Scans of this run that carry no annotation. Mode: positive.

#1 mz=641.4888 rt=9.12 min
Big peaks:
637.968 638.468 638.970
Mid-size peaks:
639.470
Small peaks:
115.113 117.090 173.154 174.157 185.136 214.157 243.176 283.265 301.217 337.111 365.137 411.364 412.363 487.315 629.452 629.954 630.456 639.973

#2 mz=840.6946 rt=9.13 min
Big peaks:
227.200
Mid-size peaks:
365.135
Small peaks:
107.087 109.069 117.088 125.937 126.098 147.120 159.116 171.103 199.169 200.178 215.148 217.124 228.203 255.228 256.233 261.716 329.261 334.222 394.257 564.378 639.334 648.937 836.216 837.132 838.617 838.683

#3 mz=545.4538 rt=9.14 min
Big peaks:
119.090 240.168 261.146 411.358 543.382
Mid-size peaks:
127.076 183.103 209.061 223.170 231.147 233.073 233.165 235.118 282.970 291.159 320.115 345.293 381.353 442.279 475.381 479.375 497.188 508.310 512.478 525.445 542.300 542.395 543.531

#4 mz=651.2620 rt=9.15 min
Big peaks:
337.105
Mid-size peaks:
338.107
Small peaks:
129.986 139.068 174.937 176.099 207.103 243.136 255.209 281.247 305.259 307.153 335.223 336.670 337.173 339.109 365.136 546.433 571.414 619.453 647.428 648.439 648.543 648.598 648.927 649.396 649.437 649.506

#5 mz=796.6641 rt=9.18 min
Big peaks:
227.201
Mid-size peaks:
199.172 228.202 255.232 337.104
Small peaks:
109.102 113.050 141.114 233.174 271.218 279.147 279.194 308.854 311.210 327.762 331.234 358.258 366.144 413.260 419.320 431.821 483.378 485.362 577.284 636.984 793.203 794.535 794.584

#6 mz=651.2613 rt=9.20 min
Big peaks:
337.104
Mid-size peaks:
338.107
Small peaks:
121.105 127.058 139.072 141.084 143.108 155.106 174.154 255.220 291.237 307.259 313.200 323.293 339.105 360.229 361.229 361.272 362.253 365.133 371.241 379.238 581.476 648.106 648.410 648.447 648.492 649.537

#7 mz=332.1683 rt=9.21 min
Big peaks:
149.060
Mid-size peaks:
105.034
Small peaks:
150.062 177.153 186.973 235.249 291.193

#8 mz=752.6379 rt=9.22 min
Big peaks:
227.201
Mid-size peaks:
228.206 365.132 750.645
Small peaks:
133.100 137.130 157.098 169.106 174.144 191.109 200.194 202.986 232.182 255.238 256.234 268.270 270.218 289.171 295.183 301.222 337.098 338.112 380.960 391.294 406.798 544.232 557.357 750.556

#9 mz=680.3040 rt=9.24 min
Big peaks:
337.105 365.135
Mid-size peaks:
366.140
Small peaks:
173.117 175.132 214.157 283.263 289.249 290.250 295.685 299.241 308.023 327.197 330.243 338.109 339.111 361.237 367.139 379.266 383.141 432.255 440.204 475.333 548.451 663.456 664.456 672.020 677.611

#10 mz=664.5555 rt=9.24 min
Big peaks:
117.092 270.701 281.249 365.141 383.214 656.019 656.494 660.857 661.496
Mid-size peaks:
109.098 115.110 123.942 145.952 149.067 175.132 226.956 249.146 269.718 295.196 298.705 309.289 325.197 384.858 399.326 414.355 463.367 583.433 601.425

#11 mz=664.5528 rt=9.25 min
Big peaks:
655.993
Mid-size peaks:
115.110 117.090 173.149 209.113 233.175 241.196 261.202 269.728 295.189 299.244 347.257 365.131 656.496 656.992 657.498 658.476 658.980 660.614 661.455 661.525 661.830 662.183 662.489 662.564

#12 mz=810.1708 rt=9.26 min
Big peaks:
173.155 283.262 284.267 365.131
Mid-size peaks:
115.075 115.110 117.092 161.113 167.103 175.132 197.114 231.192 272.165 281.240 293.225 298.736 299.234 311.232 366.130 373.319 403.165 456.324 631.460 701.198 806.666 807.532 807.612 808.593

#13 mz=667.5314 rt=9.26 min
Big peaks:
664.513 665.012
Mid-size peaks:
115.110 117.090 231.198 365.139 655.992 665.513 665.560 666.011
Small peaks:
119.089 134.098 173.153 175.135 214.154 217.153 233.171 270.724 284.259 299.237 397.790 448.295 451.352 656.492 657.000 657.486 659.988

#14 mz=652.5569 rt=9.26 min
Big peaks:
337.105
Mid-size peaks:
338.107
Small peaks:
115.112 129.051 133.102 173.155 195.121 206.142 229.159 233.174 254.196 267.157 299.165 299.237 325.215 337.165 355.224 361.245 365.141 379.246 395.370 396.264 411.365 412.369 415.291 580.742 649.551 650.502

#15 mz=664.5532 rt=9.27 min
Big peaks:
173.154 655.994 656.496 656.999
Mid-size peaks:
97.066 115.074 115.111 174.159 175.137 231.197 243.171 269.714 291.217 327.760 347.277 353.079 365.138 657.481 658.479 658.969 662.462 662.549 662.831 662.998

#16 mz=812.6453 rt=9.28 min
Big peaks:
809.613 810.115 810.614
Mid-size peaks:
173.154 283.262 365.134 366.137 811.105
Small peaks:
115.114 117.090 153.129 197.114 200.169 231.194 233.177 234.188 270.221 272.198 277.204 284.264 301.719 327.755 337.107 369.268 372.263 429.275 497.373 808.687

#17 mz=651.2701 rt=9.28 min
Big peaks:
337.103
Mid-size peaks:
338.107 411.363
Small peaks:
105.037 117.072 119.085 121.069 151.116 153.090 169.192 173.090 175.141 226.148 238.241 241.165 253.161 257.178 263.149 267.156 312.288 325.274 337.275 339.110 379.248 380.251 425.322 631.505 649.538

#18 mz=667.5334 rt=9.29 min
Big peaks:
664.508 665.010
Mid-size peaks:
665.510 666.011
Small peaks:
115.112 117.093 173.155 174.157 214.152 231.195 233.174 243.177 269.718 270.223 272.197 289.237 291.222 298.743 301.216 327.757 328.258 347.280 365.134 655.996 656.493 656.999 658.471 658.971

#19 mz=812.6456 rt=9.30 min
Big peaks:
809.612 810.114 810.616
Mid-size peaks:
173.152 365.136 499.335 811.121
Small peaks:
95.053 103.080 115.112 117.090 175.128 231.195 233.172 250.117 256.245 283.264 331.186 333.201 337.107 366.138 371.240 808.682 809.157 809.698 810.230 810.698 811.038

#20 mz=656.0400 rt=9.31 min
Big peaks:
173.153
Mid-size peaks:
115.111 117.093 214.153 223.138 231.192 233.177 234.189 261.221 269.720 272.193 283.268 298.737 301.220 309.277 310.285 327.767 337.108 338.104 359.259 369.249 401.230 402.231 540.409 617.467 652.514 653.524 654.518

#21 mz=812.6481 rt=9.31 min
Big peaks:
365.136 810.115
Mid-size peaks:
173.154 366.139 499.337 809.613 810.617 811.121
Small peaks:
115.111 117.091 174.158 175.131 185.134 231.192 233.170 283.261 284.267 337.100 338.110 367.142 387.260 429.287 447.301 500.336 501.345 503.350 808.686 809.532

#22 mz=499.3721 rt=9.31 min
Big peaks:
97.064 107.968 125.062 143.069 159.118 175.014 284.182 298.282 299.268 311.182 323.328 365.132 366.147 465.398 467.420 475.242 478.446 484.405 496.413 496.495 497.378

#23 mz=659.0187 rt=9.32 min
Big peaks:
173.154 655.993 656.500
Mid-size peaks:
214.152 231.196 289.237 307.263 309.276 327.761 401.229 656.999 657.472
Small peaks:
100.086 115.111 117.090 141.112 177.153 240.724 243.184 255.234 283.265 298.748 301.213 330.245 337.253 347.271 373.236 495.266

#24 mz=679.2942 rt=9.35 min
Big peaks:
337.105 365.136
Mid-size peaks:
283.264 366.140
Small peaks:
105.034 107.083 147.115 172.122 173.153 183.098 197.117 199.165 231.199 243.117 255.233 257.239 301.219 327.088 338.111 339.112 365.782 367.143 665.430 675.487 676.588 677.523 677.586 677.617

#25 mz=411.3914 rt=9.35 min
Big peaks:
93.067 117.072 123.937 133.098 141.108 163.151 177.089 237.180 272.159 274.180 364.426 383.382 409.276 409.342 409.386
Mid-size peaks:
116.086 255.212 269.233 396.423

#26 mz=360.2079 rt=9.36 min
Big peaks:
163.076
Mid-size peaks:
105.034
Small peaks:
106.035 164.079

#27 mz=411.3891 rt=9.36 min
Big peaks:
201.169 409.380
Mid-size peaks:
93.073 103.052 106.075 107.051 109.102 111.117 113.062 123.118 129.055 133.099 157.009 161.131 163.075 171.119 191.177 195.127 197.128 203.171 210.149 244.903 263.169 277.923 281.197 284.139 326.162 340.309

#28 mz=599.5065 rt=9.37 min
Big peaks:
411.362
Mid-size peaks:
412.365
Small peaks:
107.050 109.104 131.073 133.103 143.083 147.119 157.101 163.146 167.102 177.126 193.978 195.101 197.125 211.154 224.146 226.953 255.234 261.105 269.244 283.264 295.192 296.190 317.169 413.373 582.468 596.487

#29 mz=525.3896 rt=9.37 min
Big peaks:
522.600
Mid-size peaks:
115.054 133.104 163.118 175.110 175.139 192.933 223.129 245.193 269.251 270.286 281.245 289.269 329.247 332.375 354.007 462.790 481.338 504.502 507.467 519.881 521.365 522.205 522.432 522.559 523.239 523.458 523.603

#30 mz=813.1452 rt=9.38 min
Big peaks:
365.137 809.608 810.114 810.619
Mid-size peaks:
173.153 366.142 811.119 811.623
Small peaks:
115.111 117.092 118.091 231.197 233.171 283.262 284.264 289.238 290.235 291.219 298.734 309.221 311.223 497.378 529.321 543.401 557.451 636.777 718.488 811.584

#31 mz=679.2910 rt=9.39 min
Big peaks:
337.104 365.136
Mid-size peaks:
366.139
Small peaks:
95.090 133.103 147.086 151.111 173.182 181.126 233.080 239.167 255.228 269.721 270.224 283.263 284.219 309.274 338.107 339.109 340.107 363.065 367.139 379.244 663.453 675.509 676.603 677.460 677.565

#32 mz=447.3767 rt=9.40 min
Big peaks:
149.023
Mid-size peaks:
167.033
Small peaks:
84.088 99.118 121.028 141.166 149.061 150.026 151.028 152.149 168.035 169.042 192.943 199.073 208.045 211.052 217.113 222.135 243.949 252.901 307.189 362.012 365.133 382.269 403.193 405.364 445.076 445.277

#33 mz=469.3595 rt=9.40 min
Big peaks:
129.085 151.111 183.103 193.165 195.140 207.095 296.862 299.203 330.180 421.354
Mid-size peaks:
175.023 202.021 233.918 422.358 466.465

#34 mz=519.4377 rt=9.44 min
Big peaks:
163.072 263.163
Mid-size peaks:
87.042 97.064 128.947 133.107 139.110 177.129 197.151 208.932 214.970 219.138 219.173 229.187 261.263 264.173 309.284 321.190 337.147 350.876 366.135 420.175 503.351 503.868 516.410 517.197 517.421 517.457

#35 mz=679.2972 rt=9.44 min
Big peaks:
337.103 365.137
Mid-size peaks:
366.140
Small peaks:
105.074 129.060 173.152 175.139 181.091 283.260 290.227 298.736 312.186 338.107 350.287 367.141 383.136 389.281 395.224 664.449 665.460 676.565 676.603 677.420 677.544

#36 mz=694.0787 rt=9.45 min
Big peaks:
381.111 685.020 692.492
Mid-size peaks:
115.111 133.082 157.126 167.114 167.142 201.163 223.138 233.171 255.234 272.192 279.157 282.195 309.279 339.733 353.083 356.777 365.132 423.291 543.378 634.459 641.659 679.522 690.437 690.583 692.536

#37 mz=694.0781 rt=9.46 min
Big peaks:
117.092 173.156 347.269 381.111 686.018 692.527
Mid-size peaks:
115.108 116.112 127.076 167.106 175.138 211.096 231.195 255.224 266.008 311.210 353.071 359.224 414.817 491.348 657.448 685.496 686.529 691.472 691.531 692.005 692.157 692.501

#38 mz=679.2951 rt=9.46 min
Big peaks:
337.105 365.136
Mid-size peaks:
338.107 366.140
Small peaks:
181.158 191.139 239.159 239.181 240.172 241.215 247.217 283.262 301.909 311.291 327.758 339.116 343.028 367.142 379.243 467.283 495.262 519.446 627.482 660.586 663.459 664.461 676.509 677.560

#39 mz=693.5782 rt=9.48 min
Big peaks:
173.153 685.008
Mid-size peaks:
115.075 115.113 117.093 118.096 135.083 157.106 255.235 256.232 298.743 301.215 309.278 310.280 328.764 369.264 381.111 567.319 686.025 688.012 688.496 690.019 690.494 690.593 690.975 691.495 691.536 692.029

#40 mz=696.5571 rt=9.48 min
Big peaks:
693.530 694.032
Mid-size peaks:
694.537 695.036
Small peaks:
115.111 117.091 173.154 231.197 243.136 263.191 281.249 309.278 329.178 337.105 339.261 397.326 412.387 415.328 482.368 579.450 685.014 685.087 685.511 686.514 688.006 692.536 693.933 694.603

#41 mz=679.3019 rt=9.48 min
Big peaks:
337.105 365.136
Mid-size peaks:
366.139
Small peaks:
185.135 231.211 233.173 289.114 301.225 320.233 337.202 338.106 339.108 339.250 367.143 383.138 385.803 663.464 677.470 677.544

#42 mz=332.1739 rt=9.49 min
Big peaks:
149.059
Mid-size peaks:
105.033 150.065
Small peaks:
151.064 200.875 205.087 209.119 249.147 267.889 297.213

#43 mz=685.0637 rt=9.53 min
Big peaks:
173.152
Mid-size peaks:
115.114 117.090 159.138 174.161 214.164 231.196 233.174 243.178 269.720 289.238 327.764 337.266 338.116 347.280 365.140 366.144 367.143 385.801 401.229 429.268 665.506 681.502 681.572 682.574 682.615 683.174 683.526

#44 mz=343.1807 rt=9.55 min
Big peaks:
163.075
Mid-size peaks:
105.034 164.078
Small peaks:
106.037 107.969 123.939 133.082 175.954 200.034 221.138 235.045 282.282 309.218 325.193 327.200 327.251 340.385 341.268

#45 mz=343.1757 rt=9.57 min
Big peaks:
163.076
Mid-size peaks:
105.033
Small peaks:
106.037 106.067 107.970 129.987 138.064 149.055 164.078 165.086 193.126 217.077 240.231 291.196 309.210 310.205 340.401 341.223 341.262 341.398

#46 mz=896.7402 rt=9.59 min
Big peaks:
99.082 115.112 117.091 175.135 231.190 232.205 233.176 283.266 289.242 293.205 309.215 310.275 319.078 338.109 365.140 543.412 563.377 590.476 629.330 698.454 699.000 700.510 817.953 849.144 889.164 893.644 894.727 894.953

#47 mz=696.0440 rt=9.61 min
Big peaks:
693.532 694.033
Mid-size peaks:
694.537
Small peaks:
115.113 117.091 173.154 175.135 189.149 214.149 231.200 233.173 255.233 256.233 283.259 309.276 313.200 314.196 365.144 485.350 677.662 685.017 685.522 686.022 686.526 687.508

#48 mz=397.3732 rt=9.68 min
Big peaks:
111.119 135.116 141.117 151.148 209.196 232.173 261.253 337.107 357.141 377.335 378.337 395.360
Mid-size peaks:
107.964 144.092 187.161 195.115 196.128 328.925 349.967 351.222

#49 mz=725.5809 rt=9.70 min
Big peaks:
722.550 723.054
Mid-size peaks:
381.108 723.552
Small peaks:
115.079 115.112 117.091 173.154 231.194 233.173 270.714 283.141 283.261 289.235 337.100 381.177 685.435 689.653 714.044 714.544 715.045 721.550 722.204 722.315 722.825 723.194 723.341 724.051

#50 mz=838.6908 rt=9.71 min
Big peaks:
117.092 173.155 227.203 310.285 834.700
Mid-size peaks:
115.110 136.122 157.121 193.110 195.135 233.177 257.191 295.261 297.229 308.267 309.278 311.210 318.885 323.199 327.758 415.368 833.474 834.645 835.546 835.667 835.705 835.875 837.077

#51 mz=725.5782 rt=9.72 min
Big peaks:
722.550 723.054 723.559
Small peaks:
115.075 115.112 117.091 173.153 174.160 175.130 231.196 233.177 243.183 269.731 308.252 337.105 381.109 415.323 429.284 626.992 639.508 714.039 714.531 715.039 717.553 722.041 722.327 722.484 724.062

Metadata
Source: Homo sapiens
Acquired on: maXis
Material: skin swab
Study: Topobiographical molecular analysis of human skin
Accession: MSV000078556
